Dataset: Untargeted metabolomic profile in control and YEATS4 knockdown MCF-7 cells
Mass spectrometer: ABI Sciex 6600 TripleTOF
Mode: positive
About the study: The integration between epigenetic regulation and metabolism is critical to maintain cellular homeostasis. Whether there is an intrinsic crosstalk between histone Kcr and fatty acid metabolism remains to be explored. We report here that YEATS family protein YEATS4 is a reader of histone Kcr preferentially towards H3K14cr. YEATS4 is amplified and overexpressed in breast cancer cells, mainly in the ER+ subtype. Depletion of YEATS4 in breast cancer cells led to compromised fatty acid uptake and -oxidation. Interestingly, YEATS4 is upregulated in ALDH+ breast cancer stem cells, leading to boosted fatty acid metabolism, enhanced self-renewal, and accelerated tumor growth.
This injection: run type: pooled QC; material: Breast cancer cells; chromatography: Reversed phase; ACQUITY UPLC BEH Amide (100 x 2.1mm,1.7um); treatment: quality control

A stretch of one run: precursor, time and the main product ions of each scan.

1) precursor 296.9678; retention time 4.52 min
237.094:11 222.132:11 214.960:100 202.994:9 196.950:43 174.053:22 170.945:11 166.986:11 166.087:11 158.983:11 154.939:32 150.028:11 141.153:11 136.064:22 133.107:11 132.102:11 120.083:32 112.927:11 98.978:22 87.105:22 86.103:22 83.966:11

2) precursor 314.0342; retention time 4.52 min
214.963:100 200.976:42 198.957:14 196.952:28 184.954:14 184.080:56 183.049:14 172.053:14 171.061:14 166.914:14 156.952:14 155.005:14 142.991:28 142.011:14 140.069:14 137.045:14 125.001:14 104.110:42 98.977:28 95.085:14 86.097:14 56.051:14

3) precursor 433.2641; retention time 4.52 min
342.061:27 332.047:41 286.038:54 260.204:100 244.028:41 242.198:14 241.724:14 240.110:14 236.027:14 218.954:14 214.956:14 200.946:14 176.211:14 174.057:14 172.944:14 151.154:14 147.117:41 132.103:14 130.090:14 129.102:27 86.101:54 85.110:14

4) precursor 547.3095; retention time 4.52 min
547.308:60 487.044:40 382.215:100 354.238:40 311.182:60 285.166:20 283.183:100 266.152:20 237.127:20 212.997:20 212.110:40 209.088:20 184.089:20 177.042:20 175.968:20 155.088:40 147.116:20 127.093:20 124.942:20 120.967:20 107.901:20 99.073:20

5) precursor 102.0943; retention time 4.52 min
81.075:17 80.907:17 76.981:17 76.038:17 75.034:17 74.007:60 65.085:17 62.930:17 59.984:17 59.077:20 58.067:60 57.898:17 55.957:17 51.030:17 50.038:17 46.998:80 45.988:17 44.982:40 44.050:17 43.017:40 42.037:100 41.040:80

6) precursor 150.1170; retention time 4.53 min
104.057:2 102.057:3 87.029:7 74.026:8 61.012:100 56.051:80 44.980:4 44.050:3

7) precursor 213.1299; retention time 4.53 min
154.065:15 129.068:8 125.142:8 113.956:8 112.926:8 110.063:15 104.054:23 102.061:15 98.979:31 87.029:15 86.009:8 84.047:15 82.997:8 82.066:15 81.036:8 74.027:15 70.064:8 67.999:8 62.059:8 61.009:75 56.967:8 56.052:100

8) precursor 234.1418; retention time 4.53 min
173.085:75 155.074:100 132.105:50 123.058:50 112.926:25 111.047:50 110.062:25 102.973:75 102.098:25 101.062:50 98.977:75 95.055:25 89.064:50 87.026:25 84.994:25 84.044:50 83.049:100 61.014:25 56.966:50 55.055:50 45.035:25 41.026:25

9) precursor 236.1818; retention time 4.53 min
197.011:25 175.959:25 173.079:25 155.040:21 154.072:100 153.191:25 147.058:25 142.080:25 134.988:25 128.016:25 124.063:75 120.085:75 112.025:25 110.082:50 108.067:25 98.974:50 89.115:25 86.098:75 85.000:25 81.032:50 72.087:50 62.962:25

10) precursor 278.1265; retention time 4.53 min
237.073:39 170.060:39 158.921:19 158.024:19 151.047:19 147.088:19 144.031:19 140.077:19 130.052:58 122.061:39 121.034:19 115.026:19 112.921:19 107.874:19 104.053:58 98.978:100 86.099:39 84.979:19 84.053:19 61.012:19 59.059:19 56.051:39

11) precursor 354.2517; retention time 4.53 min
354.248:100 328.052:50 313.076:50 285.907:50 256.975:50 255.030:50 228.048:50 199.995:50 198.981:50 175.065:25 172.946:25 165.079:25 156.085:50 144.072:25 132.103:50 130.055:25 110.069:25 99.973:25 98.981:25 86.099:25 72.086:25 57.014:25

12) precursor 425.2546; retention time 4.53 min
384.154:37 328.039:37 264.954:19 259.049:19 241.997:19 240.984:19 231.215:19 227.128:19 213.137:100 203.044:19 199.991:19 194.036:37 190.905:19 144.895:19 138.837:19 125.100:19 116.075:19 89.114:19 87.910:19 72.081:37 70.070:37 65.998:19

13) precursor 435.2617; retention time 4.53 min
435.262:28 417.127:43 290.028:28 288.019:28 286.145:71 285.990:28 252.127:28 244.144:28 232.180:14 231.964:14 231.113:14 215.113:43 213.133:14 212.938:14 208.184:14 197.074:14 195.016:28 191.109:100 187.112:28 156.855:14 74.060:28 64.947:14

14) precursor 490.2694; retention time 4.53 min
490.275:100 372.062:50 359.042:50 337.364:50 332.055:50 317.949:100 294.068:50 286.147:100 268.947:50 257.978:50 249.132:50 244.127:50 242.163:50 231.113:50 199.213:50 185.139:100 143.085:100 132.996:50 120.082:50 103.081:50 73.011:50 72.084:100

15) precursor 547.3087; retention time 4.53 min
547.312:28 529.304:11 512.277:11 487.063:16 382.226:27 354.230:27 332.047:11 311.184:52 283.188:100 253.788:5 240.110:5 237.133:11 228.140:5 226.159:11 212.110:16 198.064:5 184.081:5 176.073:5 155.093:11 127.093:11 72.086:11 70.067:11

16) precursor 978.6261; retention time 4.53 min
966.588:100 870.538:100 547.325:100 547.118:50 526.011:50 487.001:50 427.038:50 374.063:50 337.199:50 312.758:50 311.182:100 283.190:100 266.710:50 234.288:50 230.165:50 228.116:50 212.837:50 212.110:100 189.090:50 183.959:50 153.186:50 48.953:50

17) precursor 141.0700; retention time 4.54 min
123.058:22 112.088:4 111.007:4 99.982:15 98.977:15 95.062:40 85.054:4 83.001:11 82.055:11 81.047:100 75.968:4 72.084:7 71.956:11 68.051:4 58.064:3 55.994:4 54.988:11 54.035:7 53.923:3 43.952:3 42.922:3 42.034:4

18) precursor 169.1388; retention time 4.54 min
152.076:23 151.090:5 134.067:100 124.081:19 123.071:9 121.086:9 107.053:5 106.072:5 98.978:5 98.055:14 96.048:19 95.072:5 94.066:5 83.975:5 82.989:5 81.044:14 70.065:9 68.053:5 65.041:5 51.026:4 46.992:4 41.976:4

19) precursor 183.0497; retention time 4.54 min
136.017:19 134.070:19 126.025:47 117.998:19 112.006:19 111.009:28 108.997:75 108.017:28 102.088:19 100.976:100 99.979:28 98.981:47 84.002:28 83.002:47 82.018:19 73.043:74 64.970:28 58.030:19 56.987:9 45.033:9 44.052:38 43.020:9

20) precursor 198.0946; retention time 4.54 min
138.068:62 110.075:2 98.978:100 96.057:38 71.951:2 54.987:8

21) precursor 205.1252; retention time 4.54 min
188.078:18 170.064:12 163.980:9 159.100:15 146.062:100 144.084:36 143.077:23 142.066:12 138.070:12 132.082:21 130.063:9 118.070:93 115.058:12 98.978:41 96.061:9 91.052:6 84.998:6 74.026:9 72.082:85 60.043:15 56.965:9 55.054:15

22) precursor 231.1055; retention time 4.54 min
170.066:16 146.068:24 141.013:8 131.044:8 130.050:16 125.027:8 121.929:16 118.073:8 117.068:8 100.122:8 99.982:40 98.978:100 91.055:8 87.097:8 86.097:8 85.029:16 84.049:32 82.983:8 81.003:8 72.082:24 56.968:8 44.035:8

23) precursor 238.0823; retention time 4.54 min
196.919:33 190.905:33 174.085:33 169.892:33 156.039:33 151.068:29 147.076:33 138.025:33 128.053:33 125.989:67 125.008:100 110.062:33 108.051:67 102.054:33 98.979:67 97.992:33 81.999:67 71.050:33 57.073:33 56.969:33 56.052:33 46.066:33

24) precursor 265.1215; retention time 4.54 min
223.990:40 181.984:40 176.041:40 163.974:100 149.052:20 148.072:20 145.065:20 144.052:20 143.189:20 142.994:20 136.071:20 131.068:20 122.070:60 102.956:20 98.979:20 89.053:20 86.097:20 74.062:20 70.067:20 67.984:40 56.911:20 51.055:20

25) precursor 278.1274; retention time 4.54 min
176.950:50 162.954:25 154.071:50 147.088:25 144.053:25 141.968:25 130.052:100 121.926:25 116.871:25 104.054:75 102.944:25 101.048:25 98.977:50 88.086:25 87.102:25 86.099:50 85.000:25 84.024:25 78.984:50 72.953:25 61.013:50 56.050:50

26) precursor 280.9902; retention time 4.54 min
278.191:20 258.907:20 238.959:20 228.802:20 222.044:20 216.993:40 202.039:20 198.981:100 197.205:20 194.938:20 191.054:20 179.978:20 176.853:17 154.932:20 151.035:40 149.038:20 143.115:20 138.961:20 117.064:20 116.916:20 98.978:40 81.063:20

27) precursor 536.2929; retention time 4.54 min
536.294:100 415.062:19 373.226:13 355.217:46 341.037:13 337.207:19 327.212:19 326.978:13 303.125:13 297.090:13 281.061:96 269.123:26 268.171:54 258.150:13 240.181:13 201.132:13 182.087:13 155.086:32 147.068:26 86.099:13 73.047:13 70.067:19

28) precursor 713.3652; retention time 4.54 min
713.365:11 695.339:16 677.343:66 570.286:11 548.282:16 536.281:22 530.264:100 512.268:11 494.244:11 486.232:11 469.243:11 447.229:22 429.210:85 415.045:11 411.206:22 368.201:16 346.177:16 328.171:22 310.156:11 302.142:11 269.125:11 268.187:11

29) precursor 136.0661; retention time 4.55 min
119.040:100 114.083:4 109.012:13 94.047:13 92.030:22 91.058:9 90.113:4 75.940:4 73.009:4 67.032:13 65.041:9 61.897:4 61.015:4 56.987:4 56.043:4 54.978:4 53.971:4 48.027:4 46.996:4 46.035:4 43.032:9 40.019:4

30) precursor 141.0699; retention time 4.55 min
123.060:9 99.983:3 98.978:4 95.063:21 82.997:3 82.055:3 81.047:100 71.954:2 68.050:2 54.987:2 54.034:3 42.034:3
